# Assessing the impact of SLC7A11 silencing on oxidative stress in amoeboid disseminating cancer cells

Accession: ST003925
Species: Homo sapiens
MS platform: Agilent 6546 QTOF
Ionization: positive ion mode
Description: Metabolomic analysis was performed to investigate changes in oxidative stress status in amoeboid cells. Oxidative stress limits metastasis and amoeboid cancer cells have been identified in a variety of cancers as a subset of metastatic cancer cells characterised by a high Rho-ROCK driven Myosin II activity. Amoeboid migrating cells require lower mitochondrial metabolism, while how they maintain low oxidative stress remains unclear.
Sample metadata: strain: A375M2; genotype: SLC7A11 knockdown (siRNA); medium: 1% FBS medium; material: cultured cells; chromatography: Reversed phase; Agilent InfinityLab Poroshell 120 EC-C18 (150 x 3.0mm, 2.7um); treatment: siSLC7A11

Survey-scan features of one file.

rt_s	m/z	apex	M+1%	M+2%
1167	435.196	6.9e3	-	-
1167	677.368	6.4e3	-	-
1167	662.299	6.4e3	42	-
1167	668.250	6.3e3	-	-
1168	415.281	1.9e4	26	-
1168	584.483	1.3e4	51	-
1168	415.206	1.0e4	26	-
1168	535.239	9.1e3	-	-
1168	402.356	5.2e3	-	-
1168	703.573	4.8e3	-	-
1168	795.539	4.5e3	62	-
1169	564.335	1.2e4	33	-
1169	445.310	7.4e3	-	-
1169	477.205	6.3e3	-	-
1169	406.253	6.0e3	-	-
1169	677.475	4.6e3	-	-
1170	606.380	4.5e3	-	-
1170	662.305	4.5e3	60	-
1171	189.126	1.0e4	-	-
1171	361.344	4.6e3	-	-
1172	249.183	1.9e4	15	-
1172	495.297	1.3e4	43	-
1172	576.462	7.5e3	34	-
1172	725.550	5.8e3	-	-
1172	831.566	4.8e3	-	-
1172	721.502	4.5e3	-	-
1173	866.642	5.8e3	-	-
1173	270.241	5.7e3	-	-
1173	562.318	5.6e3	-	-
1174	1051.856	1.1e4	-	-
1174	539.440	6.6e3	-	-
1174	318.239	5.5e3	-	-
1174	270.277	5.4e3	-	-
1174	522.594	4.6e3	-	-
1174	1199.830	4.5e3	-	-
1175	810.601	4.7e3	-	-
1176	457.274	7.9e3	-	-
1176	701.553	5.2e3	-	-
1177	471.289	9.7e3	34	-
1177	577.201	7.3e3	-	-
1177	556.272	6.9e3	-	-
1177	793.313	4.9e3	57	-
1177	598.294	4.7e3	-	-
1178	235.131	2.2e4	15	-
1178	315.134	2.2e4	24	-
1178	203.106	2.2e4	-	-
1178	277.178	2.1e4	-	-
1178	575.330	1.2e4	45	-
1178	179.106	1.1e4	-	-
1178	595.240	7.5e3	-	-
1179	435.196	1.4e4	-	-
1179	813.562	1.1e4	-	-
1179	814.566	9.4e3	29	-
1179	322.236	8.4e3	-	-
1179	220.111	6.5e3	-	-
1179	927.383	6.2e3	52	-
1179	758.573	4.8e3	-	-
1179	175.110	4.7e3	-	-
1180	454.289	9.5e3	34	-
1180	845.518	5.1e3	-	-
1180	692.358	4.8e3	-	-
1180	209.152	4.6e3	-	-
1181	773.358	6.0e3	-	-
1181	575.213	5.9e3	-	-
1181	337.233	4.9e3	-	-
1182	476.272	1.3e4	27	-
1182	460.412	8.5e3	-	-
1182	498.254	6.1e3	-	-
1183	801.492	8.8e3	61	-
1183	665.556	8.7e3	-	-
1183	841.346	7.9e3	37	-
1183	365.113	7.0e3	-	-
1183	571.218	6.3e3	-	-
1183	539.213	5.7e3	-	-
1183	345.183	5.2e3	-	-
1183	796.537	4.7e3	-	-
1183	576.464	4.5e3	-	-
1184	558.269	5.9e3	-	-
1184	606.385	5.1e3	-	-
1184	429.317	4.9e3	-	-
1185	451.227	9.9e3	-	-
1185	473.341	5.1e3	-	-
1185	753.491	5.1e3	-	-
1185	723.293	5.0e3	-	-
1186	679.330	1.0e4	40	-
1186	701.311	9.8e3	50	-
1186	1052.860	7.7e3	45	-
1186	452.516	7.1e3	-	-
1186	752.510	5.9e3	-	-
1187	479.258	2.2e4	32	-
1187	757.466	1.5e4	40	-
1187	530.422	7.3e3	-	-
1187	480.304	5.6e3	-	-
1187	940.603	4.6e3	-	-
1188	399.235	1.8e4	-	-
1188	437.191	1.8e4	-	-
1188	458.283	1.1e4	-	-
1188	887.389	4.8e3	72	-
1189	416.262	1.7e4	28	-
1189	709.467	6.4e3	-	-
1189	262.141	6.2e3	-	-
1189	502.287	5.6e3	-	-
1189	383.327	5.3e3	-	-
1189	432.271	5.1e3	-	-
1190	1019.603	2.0e4	67	32
1190	713.440	1.7e4	35	-
1190	526.273	1.6e4	-	-
1190	512.282	1.5e4	35	-
1190	225.111	1.5e4	-	-
1190	467.224	1.3e4	-	-
1190	955.424	1.2e4	-	-
1190	641.557	1.2e4	-	-
1190	565.295	9.7e3	27	-
1190	680.300	5.5e3	-	-
1190	519.321	5.4e3	-	-
1190	1086.796	5.4e3	-	-
1190	530.320	4.6e3	-	-
1190	1099.560	4.6e3	-	-
1191	552.303	5.1e3	-	-
1192	519.410	1.2e4	-	-
1192	667.572	5.0e3	-	-
1192	281.220	5.0e3	-	-
1193	669.414	2.0e4	-	-
1193	293.172	1.5e4	-	-
1193	665.441	9.8e3	46	-
1193	664.458	6.9e3	58	-
1194	593.289	1.8e4	30	-
1194	565.229	1.4e4	-	-
1194	565.527	1.0e4	-	-
1195	399.248	1.6e4	-	-
1195	507.232	1.0e4	-	-
